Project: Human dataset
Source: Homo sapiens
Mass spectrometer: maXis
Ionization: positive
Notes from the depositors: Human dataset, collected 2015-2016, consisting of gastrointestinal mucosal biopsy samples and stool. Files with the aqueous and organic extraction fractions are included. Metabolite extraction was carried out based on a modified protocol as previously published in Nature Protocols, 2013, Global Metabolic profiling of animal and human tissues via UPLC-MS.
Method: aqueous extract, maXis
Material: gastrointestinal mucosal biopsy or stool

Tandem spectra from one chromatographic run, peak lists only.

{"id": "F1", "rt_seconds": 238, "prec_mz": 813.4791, "peakList": [[327.203, 1.00], [813.481, 0.60], [299.168, 0.50], [682.384, 0.48], [398.238, 0.40], [398.274, 0.39], [171.149, 0.38], [484.251, 0.37], [186.085, 0.37], [228.134, 0.36]]}

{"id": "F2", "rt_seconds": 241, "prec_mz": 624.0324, "peakList": [[622.029, 1.00], [540.005, 0.11], [477.990, 0.05], [558.014, 0.04], [393.970, 0.03], [455.986, 0.03], [475.993, 0.02], [413.976, 0.02]]}

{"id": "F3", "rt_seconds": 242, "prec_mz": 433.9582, "peakList": [[136.073, 1.00], [110.069, 0.93], [120.078, 0.47], [235.113, 0.25], [119.047, 0.19], [166.059, 0.16], [162.100, 0.14], [257.134, 0.14], [130.083, 0.14], [200.100, 0.13]]}

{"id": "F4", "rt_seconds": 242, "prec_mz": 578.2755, "peakList": [[136.072, 1.00], [110.069, 0.61], [235.114, 0.53], [120.077, 0.42], [283.138, 0.31], [166.058, 0.30], [129.100, 0.29], [226.151, 0.23], [130.084, 0.16], [207.118, 0.16]]}

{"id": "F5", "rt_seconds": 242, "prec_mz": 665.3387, "peakList": [[120.077, 1.00], [318.159, 0.79], [129.100, 0.70], [199.106, 0.56], [201.120, 0.54], [171.107, 0.52], [346.130, 0.41], [622.013, 0.41], [155.079, 0.38], [603.302, 0.35]]}

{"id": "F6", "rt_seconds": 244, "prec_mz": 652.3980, "peakList": [[133.083, 1.00], [177.108, 0.92], [635.377, 0.29], [110.069, 0.29], [129.099, 0.25], [175.091, 0.20], [221.135, 0.19], [134.085, 0.11], [178.108, 0.10], [213.083, 0.10]]}

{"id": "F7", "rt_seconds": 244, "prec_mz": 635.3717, "peakList": [[110.068, 1.00], [133.082, 1.00], [177.108, 0.67], [201.116, 0.38], [159.089, 0.33], [187.103, 0.31], [102.054, 0.31], [185.093, 0.31], [129.099, 0.30], [274.119, 0.25]]}

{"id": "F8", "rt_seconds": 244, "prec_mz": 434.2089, "peakList": [[110.069, 1.00], [136.073, 0.67], [120.078, 0.41], [235.112, 0.23], [129.100, 0.22], [166.058, 0.18], [255.140, 0.15], [283.137, 0.14], [201.118, 0.13], [119.046, 0.12]]}

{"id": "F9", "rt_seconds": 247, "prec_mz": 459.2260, "peakList": [[110.070, 1.00], [136.074, 0.93], [120.079, 0.50], [237.121, 0.47], [235.116, 0.41], [166.059, 0.19], [207.121, 0.16], [257.136, 0.15], [147.111, 0.14], [192.099, 0.13]]}

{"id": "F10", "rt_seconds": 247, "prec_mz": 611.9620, "peakList": [[237.121, 1.00], [110.070, 0.39], [235.116, 0.31], [265.115, 0.26], [136.073, 0.21], [120.079, 0.18], [238.123, 0.14], [166.059, 0.12], [207.121, 0.11], [192.099, 0.09]]}

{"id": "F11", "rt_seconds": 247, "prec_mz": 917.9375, "peakList": [[917.941, 1.00], [265.115, 0.94], [237.120, 0.90], [711.850, 0.65], [235.116, 0.49], [712.350, 0.44], [120.079, 0.31], [712.853, 0.26], [663.322, 0.24], [785.882, 0.21]]}

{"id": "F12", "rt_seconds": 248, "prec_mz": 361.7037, "peakList": [[129.100, 1.00], [173.126, 0.95], [120.079, 0.48], [209.089, 0.34], [226.116, 0.28], [184.106, 0.21], [244.126, 0.17], [128.104, 0.12], [227.103, 0.11], [304.161, 0.10]]}

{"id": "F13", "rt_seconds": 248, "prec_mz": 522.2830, "peakList": [[129.100, 1.00], [187.101, 0.37], [136.074, 0.29], [235.110, 0.28], [201.125, 0.28], [237.122, 0.28], [110.070, 0.27], [328.111, 0.26], [226.146, 0.25], [159.089, 0.24]]}

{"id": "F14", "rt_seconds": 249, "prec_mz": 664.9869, "peakList": [[120.078, 1.00], [226.152, 0.83], [229.151, 0.78], [320.121, 0.65], [189.081, 0.48], [284.122, 0.43], [471.322, 0.42], [129.100, 0.39], [325.220, 0.38], [199.070, 0.36]]}

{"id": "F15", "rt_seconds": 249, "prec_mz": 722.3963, "peakList": [[129.100, 1.00], [244.126, 0.98], [722.392, 0.66], [226.115, 0.59], [591.305, 0.35], [159.089, 0.29], [173.126, 0.26], [573.300, 0.25], [201.122, 0.24], [209.092, 0.24]]}

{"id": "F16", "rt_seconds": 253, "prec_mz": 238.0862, "peakList": [[134.094, 1.00], [145.086, 0.56], [158.092, 0.32], [107.083, 0.30], [149.040, 0.27], [192.080, 0.25], [146.092, 0.23], [119.083, 0.18], [144.077, 0.16], [151.055, 0.16]]}

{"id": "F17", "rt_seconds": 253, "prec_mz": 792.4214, "peakList": [[286.134, 1.00], [430.218, 0.74], [517.253, 0.67], [171.110, 0.64], [357.168, 0.51], [258.103, 0.35], [287.130, 0.35], [630.337, 0.35], [470.253, 0.32], [329.177, 0.31]]}

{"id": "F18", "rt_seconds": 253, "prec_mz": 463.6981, "peakList": [[237.119, 1.00], [192.099, 0.46], [235.115, 0.45], [110.068, 0.43], [120.076, 0.38], [136.072, 0.34], [285.133, 0.31], [207.120, 0.25], [193.101, 0.19], [418.164, 0.18]]}

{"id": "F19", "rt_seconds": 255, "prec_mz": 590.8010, "peakList": [[255.139, 1.00], [286.132, 0.94], [143.113, 0.85], [171.107, 0.56], [209.097, 0.55], [110.067, 0.51], [187.066, 0.42], [326.173, 0.40], [287.131, 0.29], [425.233, 0.29]]}

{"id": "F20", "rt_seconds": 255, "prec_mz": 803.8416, "peakList": [[237.115, 1.00], [265.110, 0.69], [235.112, 0.42], [803.830, 0.38], [598.255, 0.35], [120.077, 0.33], [238.119, 0.30], [598.756, 0.30], [147.072, 0.29], [110.068, 0.26]]}

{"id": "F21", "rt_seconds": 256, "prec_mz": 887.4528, "peakList": [[286.133, 1.00], [887.454, 0.98], [357.165, 0.96], [885.482, 0.92], [418.217, 0.78], [470.245, 0.65], [756.366, 0.63], [203.131, 0.57], [258.098, 0.54], [571.293, 0.50]]}

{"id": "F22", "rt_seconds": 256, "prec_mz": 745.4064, "peakList": [[745.406, 1.00], [260.082, 0.02], [173.088, 0.02], [110.070, 0.01], [240.131, 0.01], [120.082, 0.01], [211.140, 0.01], [101.068, 0.01], [229.110, 0.01], [545.257, 0.01]]}

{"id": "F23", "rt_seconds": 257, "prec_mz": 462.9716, "peakList": [[110.070, 1.00], [136.073, 0.68], [120.077, 0.49], [237.121, 0.43], [235.115, 0.39], [129.101, 0.20], [207.121, 0.19], [116.067, 0.18], [130.085, 0.18], [400.154, 0.16]]}

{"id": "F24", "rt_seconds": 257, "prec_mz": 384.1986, "peakList": [[384.198, 1.00], [382.193, 0.41], [371.214, 0.21], [233.070, 0.19], [133.082, 0.19], [208.066, 0.18], [216.999, 0.14], [139.979, 0.13], [201.126, 0.13], [262.064, 0.13]]}

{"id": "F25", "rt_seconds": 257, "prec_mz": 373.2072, "peakList": [[133.083, 1.00], [177.109, 0.98], [144.073, 0.72], [110.069, 0.59], [235.112, 0.57], [229.917, 0.53], [228.121, 0.42], [213.082, 0.40], [102.062, 0.39], [121.002, 0.37]]}

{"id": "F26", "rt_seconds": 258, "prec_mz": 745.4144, "peakList": [[745.417, 1.00], [129.103, 0.16], [120.081, 0.11], [201.124, 0.09], [705.968, 0.09], [357.189, 0.08], [199.102, 0.08], [143.120, 0.08], [157.135, 0.08], [181.104, 0.08]]}

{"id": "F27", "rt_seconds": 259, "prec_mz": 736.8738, "peakList": [[110.070, 1.00], [237.121, 0.64], [129.101, 0.58], [214.120, 0.47], [183.151, 0.46], [136.077, 0.42], [485.730, 0.36], [235.119, 0.34], [238.122, 0.33], [177.110, 0.31]]}

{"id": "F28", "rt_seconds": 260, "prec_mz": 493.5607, "peakList": [[110.071, 1.00], [136.075, 0.95], [237.123, 0.94], [120.080, 0.60], [235.118, 0.35], [192.100, 0.28], [166.060, 0.24], [207.126, 0.23], [169.093, 0.22], [257.141, 0.22]]}

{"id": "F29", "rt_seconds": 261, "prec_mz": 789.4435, "peakList": [[789.443, 1.00], [129.102, 0.02], [177.114, 0.02], [134.089, 0.02], [441.190, 0.02], [240.138, 0.02], [254.148, 0.02], [133.083, 0.01], [352.202, 0.01], [156.077, 0.01]]}

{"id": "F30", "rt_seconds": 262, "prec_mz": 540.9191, "peakList": [[110.071, 1.00], [136.075, 0.94], [237.122, 0.89], [235.119, 0.69], [129.102, 0.61], [120.079, 0.49], [144.063, 0.46], [215.102, 0.34], [192.102, 0.31], [166.062, 0.29]]}

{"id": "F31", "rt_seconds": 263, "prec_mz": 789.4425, "peakList": [[789.443, 1.00], [110.071, 0.11], [129.100, 0.06], [187.104, 0.05], [298.145, 0.04], [622.029, 0.04], [136.078, 0.04], [120.082, 0.04], [235.114, 0.04], [282.108, 0.03]]}

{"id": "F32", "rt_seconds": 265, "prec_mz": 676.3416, "peakList": [[129.102, 1.00], [110.072, 0.41], [186.125, 0.36], [258.111, 0.36], [130.060, 0.35], [102.057, 0.35], [136.075, 0.34], [201.089, 0.33], [201.121, 0.31], [226.153, 0.31]]}

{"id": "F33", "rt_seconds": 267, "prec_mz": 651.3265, "peakList": [[129.101, 1.00], [110.073, 0.40], [120.078, 0.39], [229.115, 0.36], [159.092, 0.34], [130.087, 0.30], [215.137, 0.29], [229.157, 0.27], [136.075, 0.27], [213.089, 0.26]]}

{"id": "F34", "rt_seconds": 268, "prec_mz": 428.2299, "peakList": [[428.230, 1.00], [425.728, 0.28], [120.080, 0.25], [110.072, 0.23], [212.108, 0.21], [425.224, 0.20], [145.014, 0.15], [426.728, 0.15], [133.085, 0.14], [233.072, 0.13]]}

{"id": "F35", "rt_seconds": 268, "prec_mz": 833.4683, "peakList": [[833.472, 1.00], [129.101, 0.06], [185.094, 0.06], [147.115, 0.06], [201.129, 0.06], [133.083, 0.05], [204.101, 0.04], [120.079, 0.04], [136.073, 0.04], [175.122, 0.04]]}

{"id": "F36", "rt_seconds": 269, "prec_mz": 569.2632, "peakList": [[237.120, 1.00], [110.070, 0.61], [136.074, 0.42], [235.115, 0.28], [120.079, 0.23], [265.114, 0.20], [238.124, 0.15], [166.059, 0.14], [192.099, 0.12], [207.121, 0.11]]}

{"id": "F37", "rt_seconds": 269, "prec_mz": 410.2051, "peakList": [[120.079, 1.00], [251.117, 0.78], [206.097, 0.53], [104.051, 0.22], [279.168, 0.19], [132.078, 0.19], [130.062, 0.14], [158.093, 0.12], [121.082, 0.11], [105.068, 0.09]]}

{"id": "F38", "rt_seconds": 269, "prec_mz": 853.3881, "peakList": [[237.120, 1.00], [265.115, 0.74], [853.387, 0.52], [647.800, 0.28], [235.115, 0.25], [110.069, 0.22], [120.079, 0.21], [648.302, 0.18], [599.277, 0.14], [721.833, 0.14]]}

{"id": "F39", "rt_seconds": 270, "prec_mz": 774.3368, "peakList": [[388.092, 1.00], [501.172, 0.54], [572.212, 0.43], [389.095, 0.36], [502.173, 0.36], [231.058, 0.35], [158.040, 0.32], [110.068, 0.30], [201.120, 0.29], [273.069, 0.27]]}

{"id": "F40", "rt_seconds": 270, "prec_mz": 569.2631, "peakList": [[237.120, 1.00], [110.070, 0.58], [136.073, 0.39], [235.115, 0.29], [120.079, 0.20], [265.114, 0.17], [192.098, 0.16], [166.058, 0.14], [238.123, 0.12], [207.121, 0.12]]}

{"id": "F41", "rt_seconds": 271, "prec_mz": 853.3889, "peakList": [[237.120, 1.00], [265.114, 0.67], [853.386, 0.43], [235.116, 0.36], [647.802, 0.33], [120.078, 0.20], [229.114, 0.19], [648.307, 0.19], [238.123, 0.17], [110.068, 0.16]]}

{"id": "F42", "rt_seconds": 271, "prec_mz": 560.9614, "peakList": [[188.068, 1.00], [237.131, 0.42], [205.094, 0.30], [146.058, 0.29], [166.058, 0.22], [220.104, 0.19], [159.089, 0.15], [189.071, 0.15], [350.213, 0.14], [110.070, 0.12]]}

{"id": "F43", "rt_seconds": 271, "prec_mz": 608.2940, "peakList": [[120.076, 1.00], [171.109, 0.83], [187.102, 0.54], [242.145, 0.51], [197.127, 0.51], [110.069, 0.49], [155.077, 0.45], [129.101, 0.44], [223.106, 0.39], [384.180, 0.38]]}

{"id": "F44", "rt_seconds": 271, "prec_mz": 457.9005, "peakList": [[110.071, 1.00], [136.073, 0.88], [120.079, 0.59], [169.130, 0.52], [138.030, 0.48], [237.120, 0.45], [235.116, 0.35], [259.081, 0.34], [234.117, 0.33], [129.100, 0.32]]}

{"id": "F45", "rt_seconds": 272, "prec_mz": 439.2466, "peakList": [[133.084, 1.00], [177.110, 0.62], [110.068, 0.33], [120.079, 0.29], [144.075, 0.25], [136.072, 0.20], [102.066, 0.19], [221.131, 0.18], [243.118, 0.18], [129.101, 0.17]]}

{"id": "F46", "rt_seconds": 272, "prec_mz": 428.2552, "peakList": [[133.084, 1.00], [177.107, 0.64], [102.065, 0.60], [111.075, 0.29], [134.087, 0.26], [146.085, 0.22], [356.169, 0.21], [159.095, 0.20], [223.146, 0.17], [271.139, 0.15]]}

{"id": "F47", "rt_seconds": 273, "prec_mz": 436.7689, "peakList": [[133.083, 1.00], [177.110, 0.67], [120.080, 0.49], [110.069, 0.34], [144.074, 0.31], [243.114, 0.31], [261.134, 0.30], [163.085, 0.27], [251.108, 0.25], [166.083, 0.23]]}

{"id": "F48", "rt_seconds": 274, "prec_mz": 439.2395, "peakList": [[157.128, 1.00], [269.116, 0.59], [251.107, 0.55], [120.077, 0.48], [133.082, 0.36], [115.082, 0.35], [286.138, 0.33], [243.120, 0.28], [382.197, 0.27], [177.106, 0.26]]}

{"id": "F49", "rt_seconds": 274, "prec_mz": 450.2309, "peakList": [[450.231, 1.00], [120.077, 0.56], [110.069, 0.50], [209.098, 0.39], [177.107, 0.28], [223.153, 0.28], [104.053, 0.26], [201.117, 0.24], [181.102, 0.23], [283.133, 0.23]]}

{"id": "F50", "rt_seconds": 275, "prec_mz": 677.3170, "peakList": [[209.100, 1.00], [669.252, 0.97], [538.214, 0.67], [212.099, 0.65], [159.075, 0.55], [131.081, 0.49], [132.099, 0.47], [670.257, 0.45], [203.134, 0.44], [308.169, 0.44]]}

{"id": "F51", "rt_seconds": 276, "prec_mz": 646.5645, "peakList": [[120.079, 1.00], [251.118, 0.83], [206.097, 0.68], [129.099, 0.44], [136.073, 0.37], [207.107, 0.35], [201.121, 0.33], [330.175, 0.31], [132.080, 0.26], [110.070, 0.26]]}

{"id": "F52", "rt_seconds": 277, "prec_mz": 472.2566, "peakList": [[472.256, 1.00], [133.084, 0.13], [469.250, 0.09], [469.742, 0.08], [177.113, 0.08], [120.079, 0.08], [166.088, 0.07], [144.075, 0.07], [470.242, 0.05], [110.071, 0.05]]}

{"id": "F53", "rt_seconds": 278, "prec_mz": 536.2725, "peakList": [[251.117, 1.00], [446.253, 0.52], [206.096, 0.49], [120.079, 0.47], [248.157, 0.30], [279.112, 0.23], [233.161, 0.16], [104.051, 0.16], [252.120, 0.15], [282.140, 0.15]]}

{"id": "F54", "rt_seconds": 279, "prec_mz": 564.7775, "peakList": [[209.100, 1.00], [110.069, 0.63], [538.216, 0.50], [212.099, 0.38], [192.073, 0.34], [238.115, 0.32], [266.156, 0.30], [129.098, 0.29], [181.105, 0.27], [201.120, 0.19]]}

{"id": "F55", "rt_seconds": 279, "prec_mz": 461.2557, "peakList": [[110.068, 1.00], [209.101, 0.73], [181.106, 0.53], [136.074, 0.52], [146.057, 0.43], [177.109, 0.42], [111.066, 0.40], [186.131, 0.40], [159.086, 0.33], [183.104, 0.33]]}

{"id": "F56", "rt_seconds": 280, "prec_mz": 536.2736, "peakList": [[251.118, 1.00], [120.079, 0.78], [206.097, 0.60], [446.254, 0.45], [248.157, 0.37], [104.051, 0.22], [279.111, 0.18], [282.140, 0.17], [181.094, 0.16], [252.120, 0.16]]}

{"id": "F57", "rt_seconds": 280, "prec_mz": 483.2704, "peakList": [[133.084, 1.00], [177.110, 0.76], [144.075, 0.35], [221.137, 0.17], [166.087, 0.17], [102.065, 0.11], [391.182, 0.10], [175.094, 0.10], [134.086, 0.09], [188.096, 0.09]]}

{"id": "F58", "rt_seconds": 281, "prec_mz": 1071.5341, "peakList": [[1071.531, 1.00], [446.252, 0.76], [136.073, 0.20], [447.258, 0.18], [279.110, 0.14], [461.212, 0.11], [593.313, 0.09], [259.087, 0.08], [235.139, 0.08], [404.149, 0.08]]}

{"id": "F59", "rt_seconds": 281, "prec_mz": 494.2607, "peakList": [[494.260, 1.00], [133.083, 0.09], [491.251, 0.08], [491.754, 0.07], [129.099, 0.06], [177.107, 0.06], [166.057, 0.05], [166.086, 0.05], [144.075, 0.05], [237.129, 0.04]]}

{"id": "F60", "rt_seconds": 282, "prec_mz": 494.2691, "peakList": [[494.268, 1.00], [129.104, 0.19], [133.085, 0.14], [110.070, 0.14], [491.267, 0.13], [173.129, 0.10], [144.075, 0.10], [492.262, 0.09], [201.120, 0.08], [223.155, 0.08]]}
